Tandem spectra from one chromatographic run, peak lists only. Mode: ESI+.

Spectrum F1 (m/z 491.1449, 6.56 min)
strong (>30%): 265.088 260.098 259.100
medium (5-30%): 386.279 386.111 385.116 382.039 377.109 367.163 360.095 350.066 328.969 267.092 267.078 261.946 257.064 251.065 243.101 229.090 183.066 166.960 102.048

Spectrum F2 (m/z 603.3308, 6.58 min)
strong (>30%): 349.143 345.240 243.171
medium (5-30%): 379.068 350.140 346.246 281.073 221.188 125.057 81.033
weak (<5%): 541.106 528.851 492.154 446.105 431.462 347.249 330.158 322.091 257.068 185.090 163.147 147.120

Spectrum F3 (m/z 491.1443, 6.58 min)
strong (>30%): 265.089 260.100 259.101
medium (5-30%): 386.106 383.154 380.110 303.011 284.986 272.070 267.115 267.033 266.071 263.065 251.066 247.067 237.020 231.087 229.088 228.076 213.092 166.079 163.146

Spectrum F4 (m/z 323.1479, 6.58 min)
strong (>30%): 281.078
medium (5-30%): 321.256 300.023 299.087 294.080 293.710 290.079 282.080 272.070 271.095 255.065 253.024 241.048 229.085 229.057 225.066 217.055 213.052 203.034 200.957 190.056 156.085

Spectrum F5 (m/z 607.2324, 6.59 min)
strong (>30%): 349.142
medium (5-30%): 350.145 346.246 345.243
weak (<5%): 386.109 281.086 243.171

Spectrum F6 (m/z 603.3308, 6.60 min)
strong (>30%): 349.142 345.241 243.170
medium (5-30%): 491.151 350.143 346.246 281.077 244.176 243.062 203.178 125.058 81.032
weak (<5%): 465.991 452.968 336.118 202.196

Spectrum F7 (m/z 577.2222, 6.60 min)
strong (>30%): 349.144
medium (5-30%): 351.154 350.144 346.242 345.239 321.143 281.079 244.182
weak (<5%): 533.194 284.204 125.059

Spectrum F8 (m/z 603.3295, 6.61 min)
strong (>30%): 349.143 345.241 243.171 125.057
medium (5-30%): 492.136 467.174 428.972 409.131 391.068 386.108 383.037 369.155 353.227 350.149 347.222 346.243 322.372 281.079 241.157 163.151 81.031
weak (<5%): 244.180

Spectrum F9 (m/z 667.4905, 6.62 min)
strong (>30%): 349.144 345.241 345.213 243.175 125.060
medium (5-30%): 629.309 441.174 418.257 401.095 383.127 368.027 346.234 343.232 325.063 321.099 316.085 308.874 282.908 255.108 251.091 232.984 183.102

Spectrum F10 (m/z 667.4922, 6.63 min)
strong (>30%): 349.142 345.242
medium (5-30%): 452.058 435.055 433.083 411.111 373.982 346.246 343.225 341.159 313.114 308.349 285.998 257.011 243.175 235.063 186.928 171.055 141.020 135.005 125.054 81.029

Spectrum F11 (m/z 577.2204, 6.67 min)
strong (>30%): 349.142
medium (5-30%): 353.204 353.136 351.152 350.147 349.083 346.238 345.243 321.006 253.140 243.171 241.092 81.031
weak (<5%): 557.057 546.977 437.226 426.051 383.020 351.006 292.065 147.119

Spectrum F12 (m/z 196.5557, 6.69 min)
strong (>30%): 193.059 170.041 161.036
medium (5-30%): 183.082 182.051 179.051 171.082 169.055 155.087 154.078 153.070 152.030 150.042 143.027 134.023 133.042 130.022 128.949 124.036 119.893 106.023 89.956

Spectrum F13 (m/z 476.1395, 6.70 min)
strong (>30%): 251.067
medium (5-30%): 371.099 279.978 269.079 252.070 245.122 229.086
weak (<5%): 405.182 343.057 248.166 244.072 213.059

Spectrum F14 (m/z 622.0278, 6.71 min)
strong (>30%): 622.025
medium (5-30%): 558.019 540.015 507.192 506.654 490.891 393.985 384.164 367.273 361.234 297.133 297.046 285.951 278.048 269.937 263.065 252.077 251.072 243.943 227.943 149.953 119.085

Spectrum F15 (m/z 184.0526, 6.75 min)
strong (>30%): 182.057 173.045 170.041 165.068 164.871 162.037 161.193 161.036 159.969 155.971 152.031 150.017 141.957 135.011 134.022 128.958 113.965 106.028 84.944 84.045
medium (5-30%): 175.029 162.011

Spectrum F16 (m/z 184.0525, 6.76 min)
strong (>30%): 182.052 179.049 173.046 170.040 161.035 152.030 142.963 141.960 133.043
medium (5-30%): 168.060 163.051 160.047 160.019 159.968 159.946 155.982 149.981 149.059 147.019 141.924 135.112 114.955

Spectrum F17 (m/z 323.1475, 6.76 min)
strong (>30%): 281.079
medium (5-30%): 323.143 299.092 299.074 297.112 290.080 282.086 272.070 271.103 261.087 259.102 255.070 243.051 241.050 239.067 217.049 212.082 211.076 203.039 175.040 155.085 115.058

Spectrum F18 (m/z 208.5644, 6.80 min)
strong (>30%): 196.111 185.047 84.960
medium (5-30%): 207.004 197.064 194.057 184.952 166.011 165.024 160.046 154.046 150.091 143.996 130.038 125.981

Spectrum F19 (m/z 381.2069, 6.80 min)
strong (>30%): 371.107 313.144 257.082
medium (5-30%): 381.210 369.104 368.130 357.062 314.157 288.045 285.111 271.096 267.030 233.049 232.094 231.067 229.081 227.003 224.043 213.056 205.083 175.044 123.084

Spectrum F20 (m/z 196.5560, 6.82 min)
strong (>30%): 170.041 161.036 152.030
medium (5-30%): 193.058 192.055 184.042 182.050 179.045 173.044 154.962 152.111 148.048 148.025 143.026 134.021 133.042 124.038 123.084 82.012
weak (<5%): 160.991 141.039 123.045

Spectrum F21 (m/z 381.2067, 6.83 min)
strong (>30%): 313.143 266.072
medium (5-30%): 381.202 379.166 379.067 371.108 359.236 351.073 349.105 339.036 315.149 314.143 286.020 275.146 275.071 258.073 257.072 243.103 229.090 229.041 201.085 123.039

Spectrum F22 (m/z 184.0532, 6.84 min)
strong (>30%): 161.038
medium (5-30%): 179.968 173.050 171.043 170.039 161.164 160.048 159.950 155.087 151.028 143.028 141.959 141.934 134.022 133.970 128.955 127.038 124.036 123.083 114.009 101.949 98.987

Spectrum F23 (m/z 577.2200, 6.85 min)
strong (>30%): 349.143
medium (5-30%): 350.144 346.244 345.240 251.075 125.055 81.031
weak (<5%): 252.073 90.978

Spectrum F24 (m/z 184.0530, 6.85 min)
strong (>30%): 179.049 170.043 160.022 152.030 141.956 97.972
medium (5-30%): 166.988 163.095 161.035 159.968 156.008 155.988 143.020 142.049 134.055 124.036 121.104 115.032 114.953 113.971 98.957 82.945

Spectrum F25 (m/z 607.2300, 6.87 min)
strong (>30%): 349.142
medium (5-30%): 386.112 351.146 350.148 346.241 345.241 281.077 243.174
weak (<5%): 244.178 183.097

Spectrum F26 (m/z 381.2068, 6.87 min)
strong (>30%): 313.145
medium (5-30%): 381.204 371.116 362.102 361.064 314.148 285.121 279.102 279.072 271.096 266.067 257.078 251.078 243.100 239.106 229.084 221.178 215.038 210.939 202.059 145.065 137.062

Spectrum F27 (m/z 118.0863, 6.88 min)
strong (>30%): 118.086
medium (5-30%): 101.058
weak (<5%): 91.052

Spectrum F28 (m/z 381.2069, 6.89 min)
strong (>30%): 313.141 257.078
medium (5-30%): 379.206 371.795 371.094 362.660 362.086 361.059 338.046 321.063 314.150 306.953 298.122 271.093 266.070 229.079 227.068 215.066 196.051 174.097 129.876 81.071

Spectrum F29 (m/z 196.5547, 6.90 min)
strong (>30%): 193.058 179.046 170.042 161.036 152.032 143.026
medium (5-30%): 184.994 184.056 182.055 176.039 175.054 170.119 164.202 158.032 155.083 147.037 142.051 134.019 132.035 124.037 115.956 105.033

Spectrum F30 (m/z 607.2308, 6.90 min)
strong (>30%): 349.141
medium (5-30%): 351.151 350.144 346.245 345.243 281.078 81.031
weak (<5%): 243.174 125.054

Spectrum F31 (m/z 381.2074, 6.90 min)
strong (>30%): 313.145 271.096 257.076
medium (5-30%): 379.267 379.171 372.109 371.099 333.061 314.164 303.054 276.983 266.072 258.085 253.069 234.033 229.079 215.037 183.082 162.036 152.029 145.059 139.016

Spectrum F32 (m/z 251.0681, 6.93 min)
strong (>30%): 251.070
medium (5-30%): 229.076 204.048 195.060 189.162 145.019 123.042 97.068

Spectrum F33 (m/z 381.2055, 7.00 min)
strong (>30%): 371.104 314.149 313.145 257.071
medium (5-30%): 379.224 379.074 372.109 360.147 343.133 303.017 272.006 271.102 248.051 229.079 215.106 203.035 193.095 190.060 175.039 153.826 152.035 105.071

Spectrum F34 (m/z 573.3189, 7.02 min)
strong (>30%): 349.144 345.241 243.173
medium (5-30%): 558.260 555.066 467.084 350.144 349.058 347.258 346.245 328.077 327.168 321.968 319.881 319.221 303.013 276.976 234.068 139.006 125.061 123.040 81.032

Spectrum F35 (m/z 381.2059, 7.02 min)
strong (>30%): 313.146
medium (5-30%): 381.209 371.104 360.041 314.144 303.058 295.194 271.094 266.063 259.110 258.098 258.073 258.039 245.037 227.097 227.069 216.082 203.034 197.097 195.061 161.038 132.062

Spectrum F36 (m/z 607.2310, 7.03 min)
strong (>30%): 349.141
medium (5-30%): 351.146 350.147 346.243 345.239 281.077 243.177 81.031
weak (<5%): 386.104 376.717 244.178 205.090

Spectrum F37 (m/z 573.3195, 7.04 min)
strong (>30%): 349.141 345.239
medium (5-30%): 570.373 380.073 379.066 357.155 353.146 350.146 348.674 346.247 323.081 321.026 303.045 261.191 251.073 249.157 247.152 243.165 223.035 175.157 157.034 81.032

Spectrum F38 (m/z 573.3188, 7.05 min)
strong (>30%): 349.145 346.243 345.240 243.173
medium (5-30%): 458.108 442.224 418.124 404.137 379.076 361.065 349.106 346.066 339.035 327.163 303.055 287.053 285.043 244.175 230.085 143.066 125.042 81.031

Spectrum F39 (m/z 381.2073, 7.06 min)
strong (>30%): 371.105 313.143 257.078
medium (5-30%): 379.279 378.045 362.059 357.077 339.083 314.147 313.106 285.039 272.094 266.073 263.062 229.084 229.047 201.052 173.059 154.965 145.067 121.063 99.035

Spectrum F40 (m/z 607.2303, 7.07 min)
strong (>30%): 349.141
medium (5-30%): 350.150 346.245 345.242 281.078 244.175
weak (<5%): 351.144

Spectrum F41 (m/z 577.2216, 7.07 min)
strong (>30%): 349.143
medium (5-30%): 350.147 346.245 345.243 243.175 198.134 125.057 82.035
weak (<5%): 331.044 308.094 233.044

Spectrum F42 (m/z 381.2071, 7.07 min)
strong (>30%): 314.147 313.142 258.081 257.078 245.078 229.088
medium (5-30%): 371.101 361.066 344.036 339.162 294.018 285.055 275.071 271.100 270.122 253.114 244.929 240.076 234.004 202.106 201.056 134.058

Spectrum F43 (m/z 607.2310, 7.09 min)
strong (>30%): 349.142
medium (5-30%): 350.146 346.245 345.239 281.078 244.176
weak (<5%): 347.255 299.090 282.080

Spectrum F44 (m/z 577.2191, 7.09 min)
strong (>30%): 349.141
medium (5-30%): 455.004 418.010 351.147 350.145 346.248 345.241 325.720 321.242 321.139 253.107 173.086 125.057 123.039
weak (<5%): 575.270 441.065 407.072 356.179 349.192 337.245 322.195 81.031

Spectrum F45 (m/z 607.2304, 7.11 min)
strong (>30%): 349.142
medium (5-30%): 350.147 346.249 345.247
weak (<5%): 395.118 352.318 281.081 183.102

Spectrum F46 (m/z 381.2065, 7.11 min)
strong (>30%): 313.146
medium (5-30%): 381.208 371.106 361.050 338.033 315.164 314.146 297.149 275.073 271.094 266.073 259.091 257.085 251.072 229.089 217.047 213.059 201.057 189.051 181.054 175.039 159.875

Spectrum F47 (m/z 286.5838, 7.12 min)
strong (>30%): 275.077 229.087
medium (5-30%): 285.041 265.049 247.009 245.172 216.146 213.060 213.029 211.072 196.085 190.125 187.073 173.029 170.041 165.071 162.924 157.015 149.130 127.097 113.056 95.084

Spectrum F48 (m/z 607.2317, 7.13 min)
strong (>30%): 349.140
medium (5-30%): 350.148 346.242 345.240 243.175 81.031
weak (<5%): 351.150 247.140

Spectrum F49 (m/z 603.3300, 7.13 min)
strong (>30%): 349.142 345.242 243.175
medium (5-30%): 460.666 435.145 386.105 350.137 346.247 339.023 336.965 336.160 316.060 281.080 278.715 273.753 261.182 213.058 183.097 163.149 125.054 81.033
weak (<5%): 361.058

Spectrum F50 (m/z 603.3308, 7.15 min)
strong (>30%): 349.142 345.241 243.174 125.058
medium (5-30%): 565.468 476.654 476.143 436.906 401.118 386.112 380.278 374.197 361.079 356.084 350.176 346.241 281.076 280.129 268.041 244.173 82.037 81.030

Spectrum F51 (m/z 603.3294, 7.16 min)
strong (>30%): 349.143 345.242 243.172
medium (5-30%): 579.108 407.000 351.032 350.146 349.006 346.245 342.175 327.157 316.009 299.086 290.081 275.174 249.069 244.177 229.088 147.123 145.071 125.056 81.033

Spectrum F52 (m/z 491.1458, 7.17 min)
strong (>30%): 387.111 386.105 265.085
medium (5-30%): 488.159 450.988 441.143 436.241 395.105 379.067 377.268 281.043 272.072 267.033 261.189 260.107 259.098 251.066 226.087 213.055 205.060 195.054 157.020

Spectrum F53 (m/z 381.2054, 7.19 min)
strong (>30%): 313.143 257.079
medium (5-30%): 379.092 371.098 361.059 356.086 314.151 275.073 267.043 266.069 259.097 255.108 243.101 237.106 229.079 229.053 216.938 202.095 195.073 173.062 164.893 163.079

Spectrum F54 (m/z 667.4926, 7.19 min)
strong (>30%): 349.140 346.244 345.240 125.057
medium (5-30%): 581.069 452.944 437.071 406.221 386.947 371.119 369.102 350.160 335.068 327.155 318.986 317.116 307.868 281.077 243.177 237.107 201.106 137.055

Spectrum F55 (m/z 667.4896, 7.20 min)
strong (>30%): 349.141 345.239
medium (5-30%): 667.480 610.134 522.656 444.741 441.147 439.999 438.665 410.095 379.172 363.261 350.151 346.262 339.119 286.984 259.092 243.175 183.059 163.146 159.041 81.030

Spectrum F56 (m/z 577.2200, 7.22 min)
strong (>30%): 349.141
medium (5-30%): 351.141 350.142 346.241 345.246 321.152 317.208 249.163 244.173 243.176
weak (<5%): 446.087 406.238 378.117 359.110 354.095 339.228 301.059 265.129

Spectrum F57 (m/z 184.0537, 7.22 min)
strong (>30%): 182.055 179.045 170.040 169.047 155.086 146.003 142.943 141.957 139.030 131.951 119.965 113.964
medium (5-30%): 179.222 174.942 162.003 139.059 137.094 128.066 125.981 97.971

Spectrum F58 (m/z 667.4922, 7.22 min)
strong (>30%): 349.138 345.239
medium (5-30%): 549.259 510.993 474.057 441.751 428.054 403.043 399.113 350.150 346.243 339.141 338.112 321.253 298.974 296.094 281.074 243.178 205.040 164.939 125.056 81.029

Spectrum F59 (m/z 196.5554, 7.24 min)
strong (>30%): 170.041 161.036 152.032
medium (5-30%): 193.055 185.050 182.052 179.049 173.192 173.044 172.009 171.038 162.037 157.068 155.086 143.140 143.025 134.020
weak (<5%): 184.055 164.044 145.108 129.071

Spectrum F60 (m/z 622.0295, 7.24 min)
strong (>30%): 622.029
medium (5-30%): 540.004 508.610 478.003 474.954 441.943 413.990 393.310 353.058 351.957 328.149 290.921 274.937 254.930 248.922 229.088 213.962 213.093 150.891 145.054 144.009 123.033

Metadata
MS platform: maXis 4G
Study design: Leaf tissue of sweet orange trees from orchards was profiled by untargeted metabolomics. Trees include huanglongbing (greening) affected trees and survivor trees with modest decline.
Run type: blank
Method: maXis 4G LC-MS
Study: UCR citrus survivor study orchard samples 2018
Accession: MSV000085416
